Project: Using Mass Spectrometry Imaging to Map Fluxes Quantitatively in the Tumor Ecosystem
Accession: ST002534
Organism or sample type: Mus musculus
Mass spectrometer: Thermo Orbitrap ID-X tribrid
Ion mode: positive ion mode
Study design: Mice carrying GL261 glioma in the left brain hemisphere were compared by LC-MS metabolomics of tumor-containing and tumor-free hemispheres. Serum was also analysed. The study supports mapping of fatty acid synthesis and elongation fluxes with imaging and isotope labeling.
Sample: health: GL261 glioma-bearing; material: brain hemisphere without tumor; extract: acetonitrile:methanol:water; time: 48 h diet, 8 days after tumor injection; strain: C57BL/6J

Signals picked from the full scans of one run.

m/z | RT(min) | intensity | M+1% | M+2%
147.075 | 6.48 | 1.3e5 | - | -
103.078 | 6.48 | 9.8e4 | - | -
152.093 | 6.51 | 6.8e6 | 0 | -
151.090 | 6.51 | 5.8e6 | - | -
132.056 | 6.51 | 2.9e6 | - | -
148.080 | 6.51 | 1.1e6 | - | -
131.053 | 6.51 | 1.1e6 | 6 | -
147.077 | 6.51 | 9.5e5 | 18 | -
132.056 | 6.51 | 4.2e5 | - | -
105.084 | 6.51 | 1.9e5 | - | -
131.052 | 6.51 | 1.6e5 | - | -
151.090 | 6.54 | 4.5e6 | - | -
90.073 | 6.54 | 1.0e6 | - | -
106.077 | 6.54 | 9.2e5 | 11 | 12
89.051 | 6.54 | 5.4e5 | 10 | 34
88.067 | 6.54 | 3.4e5 | - | -
105.074 | 6.54 | 2.8e5 | - | -
106.076 | 6.54 | 1.6e5 | - | -
89.050 | 6.54 | 1.0e5 | - | -
108.084 | 6.57 | 6.1e6 | - | -
184.073 | 6.57 | 5.6e6 | 5 | 1
107.081 | 6.57 | 4.1e6 | 9 | -
91.057 | 6.57 | 2.7e6 | 0 | 1
89.070 | 6.57 | 1.4e6 | 14 | -
91.056 | 6.57 | 5.5e5 | 2 | 3
138.058 | 6.57 | 4.7e5 | - | -
90.053 | 6.57 | 3.7e5 | - | -
182.076 | 6.57 | 1.2e5 | - | -
134.045 | 6.57 | 1.2e5 | - | -
180.069 | 6.57 | 1.0e5 | - | -
164.065 | 6.57 | 9.3e4 | - | -
90.046 | 6.57 | 9.3e4 | - | -
181.072 | 6.57 | 8.0e4 | - | -
90.054 | 6.60 | 2.4e6 | - | -
104.071 | 6.60 | 3.7e5 | - | -
137.055 | 6.60 | 3.2e5 | - | -
136.052 | 6.60 | 1.6e5 | 18 | -
367.139 | 6.60 | 1.5e5 | - | -
176.103 | 6.60 | 1.3e5 | - | -
206.055 | 6.60 | 1.1e5 | - | -
81.045 | 6.60 | 8.1e4 | - | -
90.074 | 6.62 | 2.8e6 | - | -
106.077 | 6.62 | 2.6e6 | - | -
89.070 | 6.62 | 1.8e6 | - | -
89.051 | 6.62 | 1.5e6 | 4 | 12
88.067 | 6.62 | 1.1e6 | - | -
105.074 | 6.62 | 9.3e5 | - | -
88.048 | 6.62 | 5.2e5 | - | -
73.047 | 6.62 | 4.4e5 | - | -
89.069 | 6.62 | 3.8e5 | - | -
87.063 | 6.62 | 3.7e5 | - | -
72.044 | 6.62 | 2.5e5 | - | -
88.066 | 6.62 | 2.4e5 | - | -
87.044 | 6.62 | 1.9e5 | - | -
105.073 | 6.62 | 1.7e5 | - | -
86.060 | 6.62 | 1.3e5 | - | -
73.046 | 6.62 | 1.1e5 | - | -
87.063 | 6.62 | 8.1e4 | - | -
108.084 | 6.65 | 6.3e6 | 0 | -
91.057 | 6.65 | 3.8e6 | 0 | -
91.058 | 6.65 | 3.6e6 | 0 | -
90.054 | 6.65 | 2.5e6 | - | -
176.103 | 6.68 | 1.6e5 | 10 | -
71.040 | 6.68 | 1.2e5 | - | -
144.982 | 6.68 | 8.9e4 | - | -
92.037 | 6.71 | 5.0e5 | - | -
102.128 | 6.71 | 2.0e5 | - | -
98.984 | 6.71 | 1.3e5 | - | -
79.042 | 6.71 | 1.0e5 | - | -
192.175 | 6.71 | 7.7e4 | - | -
92.036 | 6.77 | 1.1e5 | - | -
212.092 | 6.77 | 9.2e4 | - | -
132.077 | 6.80 | 2.5e6 | - | -
118.061 | 6.80 | 1.8e5 | 5 | 6
107.053 | 6.80 | 1.3e5 | - | -
184.073 | 6.83 | 4.8e6 | 6 | -
212.095 | 6.83 | 1.1e6 | 7 | 4
216.063 | 6.83 | 4.2e5 | 7 | 4
106.050 | 6.83 | 3.8e5 | - | -
262.051 | 6.83 | 3.6e5 | 6 | 3
109.060 | 6.83 | 1.9e5 | - | -
219.073 | 6.83 | 1.5e5 | - | -
150.087 | 6.83 | 1.4e5 | - | -
133.060 | 6.83 | 1.1e5 | - | -
198.053 | 6.83 | 8.2e4 | 9 | -
120.068 | 6.83 | 7.8e4 | - | -
132.075 | 6.86 | 2.4e5 | - | -
88.112 | 6.86 | 9.5e4 | - | -
227.114 | 6.89 | 1.3e6 | 19 | 20
230.124 | 6.89 | 4.3e5 | 5 | -
102.128 | 6.89 | 2.7e5 | - | -
489.115 | 6.89 | 2.3e5 | 14 | 5
144.982 | 6.89 | 1.2e5 | - | -
110.071 | 6.89 | 1.2e5 | - | -
79.042 | 6.89 | 1.1e5 | - | -
210.087 | 6.89 | 9.9e4 | - | -
560.079 | 6.95 | 7.8e4 | 22 | 17
157.011 | 6.98 | 1.1e5 | - | -
81.045 | 7.01 | 1.1e5 | - | -
156.077 | 7.04 | 2.2e5 | - | -
79.042 | 7.04 | 1.1e5 | - | -
137.046 | 7.08 | 2.9e5 | 12 | -
142.026 | 7.08 | 1.8e5 | - | -
349.054 | 7.08 | 1.5e5 | 15 | 9
91.029 | 7.08 | 9.1e4 | - | -
142.026 | 7.14 | 6.5e5 | 3 | 1
144.982 | 7.14 | 1.3e5 | - | -
283.045 | 7.17 | 8.8e4 | 9 | -
232.129 | 7.20 | 1.0e5 | 11 | -
428.037 | 7.23 | 8.2e5 | 13 | 9
142.026 | 7.23 | 6.1e5 | 3 | 1
433.053 | 7.23 | 3.0e5 | 28 | 20
92.036 | 7.23 | 1.2e5 | - | -
81.045 | 7.23 | 9.8e4 | - | -
432.050 | 7.23 | 7.9e4 | - | -
88.112 | 7.26 | 1.4e5 | - | -
122.096 | 7.26 | 1.0e5 | 7 | -
148.124 | 7.30 | 2.1e5 | 6 | -
203.052 | 7.33 | 1.1e5 | 13 | -
212.092 | 7.33 | 9.4e4 | 9 | -
92.037 | 7.36 | 4.1e5 | - | -
233.113 | 7.36 | 1.1e5 | 10 | 10
148.124 | 7.39 | 2.4e5 | 6 | -
92.037 | 7.48 | 4.0e5 | 4 | -
447.068 | 7.48 | 1.2e5 | 13 | 5
324.059 | 7.48 | 8.8e4 | 8 | -
91.029 | 7.48 | 8.1e4 | - | -
110.071 | 7.55 | 7.9e4 | - | -
233.150 | 7.64 | 4.5e5 | 9 | -
122.096 | 7.64 | 1.1e5 | - | -
144.102 | 7.64 | 8.0e4 | - | -
102.128 | 7.67 | 2.8e5 | 5 | -
156.077 | 7.67 | 1.8e5 | - | -
405.010 | 7.67 | 8.8e4 | 10 | -
364.065 | 7.74 | 5.0e5 | 13 | 8
152.057 | 7.74 | 1.7e5 | 8 | 6
369.082 | 7.77 | 2.1e5 | 30 | 19
144.982 | 7.77 | 1.4e5 | - | -
110.071 | 7.77 | 9.5e4 | - | -
386.047 | 7.77 | 8.0e4 | 15 | 9
102.128 | 7.80 | 2.8e5 | - | -
132.077 | 7.83 | 1.3e5 | - | -
156.077 | 7.87 | 2.4e5 | 5 | 1
110.071 | 7.87 | 1.2e5 | 4 | -
285.130 | 7.93 | 1.3e5 | - | -
284.126 | 7.93 | 1.2e5 | - | -
286.133 | 7.93 | 1.1e5 | - | -
282.120 | 7.93 | 9.1e4 | - | -
283.123 | 7.93 | 8.8e4 | - | -
261.037 | 7.93 | 7.8e4 | 8 | -
287.137 | 7.93 | 7.8e4 | - | -
508.003 | 8.00 | 1.6e5 | 12 | 8
92.037 | 8.03 | 3.4e5 | - | -
79.042 | 8.03 | 9.1e4 | - | -
92.036 | 8.09 | 1.1e5 | 12 | -
153.077 | 8.13 | 1.5e5 | - | -
152.074 | 8.13 | 9.3e4 | - | -
327.080 | 8.13 | 8.2e4 | 20 | 20
81.045 | 8.22 | 8.9e4 | - | -
176.971 | 8.25 | 2.4e6 | 1 | 1
176.969 | 8.29 | 3.3e5 | 6 | 5
158.961 | 8.29 | 2.2e5 | - | -
144.982 | 8.29 | 1.5e5 | - | -
122.096 | 8.29 | 9.9e4 | - | -
193.998 | 8.29 | 8.8e4 | - | -
352.935 | 8.32 | 1.0e6 | 2 | 2
528.899 | 8.32 | 1.5e5 | - | -
92.037 | 8.38 | 3.1e5 | - | -
88.112 | 8.38 | 1.6e5 | - | -
92.037 | 8.51 | 2.8e5 | - | -
102.128 | 8.51 | 1.1e5 | - | -
444.032 | 8.54 | 1.2e5 | 14 | 6
198.953 | 8.57 | 1.1e5 | - | -
88.112 | 8.63 | 1.5e5 | 5 | -
198.953 | 8.66 | 1.2e5 | - | -
176.968 | 8.73 | 2.6e5 | - | -
122.096 | 8.83 | 9.3e4 | 6 | -
79.042 | 8.86 | 8.1e4 | - | -
104.107 | 8.89 | 2.7e5 | - | -
144.982 | 8.92 | 1.2e5 | - | -
104.107 | 9.02 | 7.1e6 | 0 | -
104.105 | 9.08 | 3.0e5 | 8 | 12
104.107 | 9.11 | 1.1e7 | 8 | -
104.106 | 9.14 | 2.2e6 | 8 | 2
176.971 | 9.50 | 1.4e6 | - | -
92.037 | 9.50 | 2.4e5 | - | -
158.961 | 9.50 | 1.3e5 | - | -
144.982 | 9.56 | 1.3e5 | 3 | -
189.160 | 9.92 | 2.6e5 | 10 | -
122.096 | 10.11 | 8.9e4 | - | -
158.961 | 10.15 | 1.2e5 | - | -
158.961 | 10.31 | 1.1e5 | - | -
176.971 | 10.34 | 1.4e6 | 1 | 1
198.953 | 10.34 | 1.7e5 | - | -
122.096 | 10.38 | 9.4e4 | 6 | -
144.982 | 10.44 | 1.5e5 | - | -
176.971 | 10.54 | 1.3e6 | - | -
122.096 | 10.57 | 9.5e4 | 7 | -
158.961 | 10.63 | 1.1e5 | - | -
92.037 | 10.77 | 1.9e5 | - | -
144.982 | 10.77 | 1.8e5 | - | -
122.096 | 10.77 | 8.6e4 | - | -
74.096 | 10.83 | 8.1e4 | - | -
122.096 | 10.93 | 9.4e4 | - | -
146.980 | 10.93 | 8.7e4 | - | -
158.961 | 11.16 | 1.1e5 | - | -
144.982 | 11.19 | 1.7e5 | - | -
144.982 | 11.39 | 1.7e5 | - | -
176.971 | 11.42 | 1.3e6 | - | -
198.953 | 11.42 | 1.7e5 | - | -
158.961 | 11.42 | 1.2e5 | - | -
122.096 | 11.42 | 8.4e4 | - | -
176.971 | 11.65 | 1.2e6 | - | -
158.961 | 11.65 | 1.1e5 | - | -
176.971 | 11.94 | 1.2e6 | 1 | -
198.953 | 11.94 | 1.7e5 | - | -
122.096 | 12.04 | 9.6e4 | - | -
158.961 | 12.10 | 1.0e5 | - | -
92.037 | 12.17 | 1.3e5 | - | -
144.982 | 12.20 | 1.9e5 | - | -
146.980 | 12.37 | 8.2e4 | - | -
176.971 | 12.46 | 1.2e6 | 1 | 1
146.980 | 12.46 | 8.2e4 | - | -
212.092 | 12.63 | 9.8e4 | - | -
158.961 | 12.72 | 1.1e5 | - | -
176.971 | 12.76 | 1.3e6 | 1 | -
212.092 | 12.85 | 9.3e4 | 9 | -
128.953 | 13.08 | 5.2e5 | - | -
128.953 | 13.08 | 9.3e4 | - | -
92.037 | 13.08 | 9.2e4 | 4 | -
198.953 | 13.12 | 2.6e5 | 1 | 1
168.946 | 13.15 | 1.4e5 | - | -
234.077 | 13.15 | 7.9e4 | 6 | 5
234.914 | 13.21 | 7.9e4 | - | -
234.918 | 13.28 | 7.1e5 | 2 | 1
274.910 | 13.28 | 6.2e5 | 2 | 1
168.946 | 13.28 | 3.5e5 | 1 | 1
340.882 | 13.28 | 3.1e5 | 3 | 2
220.935 | 13.28 | 2.5e5 | 1 | 1
198.953 | 13.28 | 2.3e5 | - | -
264.899 | 13.28 | 1.4e5 | 1 | -
380.875 | 13.28 | 1.2e5 | 4 | -
286.881 | 13.28 | 8.4e4 | - | -
446.847 | 13.28 | 8.2e4 | 6 | 2
242.917 | 13.31 | 2.1e5 | - | -
144.982 | 13.34 | 1.9e5 | 4 | 46
198.953 | 13.37 | 2.1e5 | - | -
250.892 | 13.44 | 7.9e4 | - | -
160.901 | 13.50 | 3.9e5 | - | -
144.928 | 13.50 | 3.8e5 | - | -
176.875 | 13.50 | 1.3e5 | 4 | -
94.929 | 13.53 | 1.4e5 | - | -
94.929 | 13.60 | 2.5e5 | - | -
94.930 | 13.63 | 2.6e5 | - | -
176.875 | 13.67 | 7.8e5 | - | -
178.873 | 13.67 | 1.7e5 | 1 | 6
176.873 | 13.67 | 1.1e5 | - | -
176.971 | 13.70 | 7.0e5 | - | -
252.883 | 13.70 | 1.1e5 | - | -
203.085 | 13.90 | 4.9e6 | - | -
144.982 | 14.00 | 1.4e5 | - | -
176.971 | 14.03 | 1.3e6 | 1 | -
176.971 | 14.20 | 1.3e6 | - | -
198.953 | 14.20 | 1.9e5 | - | -
352.935 | 14.20 | 1.9e5 | - | -
158.961 | 14.20 | 1.1e5 | - | -
277.977 | 14.20 | 9.8e4 | 3 | 2
176.971 | 14.53 | 1.3e6 | 0 | 1
176.968 | 14.73 | 1.7e5 | - | -
176.971 | 14.80 | 1.3e6 | - | -
198.953 | 14.80 | 1.8e5 | - | -
158.961 | 14.83 | 1.1e5 | - | -
144.982 | 15.16 | 1.4e5 | - | -
74.096 | 15.32 | 8.0e4 | - | -
144.982 | 15.39 | 1.7e5 | 3 | 50
122.096 | 15.45 | 1.0e5 | - | -
144.982 | 15.48 | 1.9e5 | 3 | -
198.953 | 15.48 | 1.8e5 | - | -
74.096 | 15.48 | 9.3e4 | 4 | -
176.971 | 15.75 | 1.1e6 | - | -
121.966 | 15.84 | 8.1e4 | - | -
144.982 | 15.91 | 3.1e5 | - | -
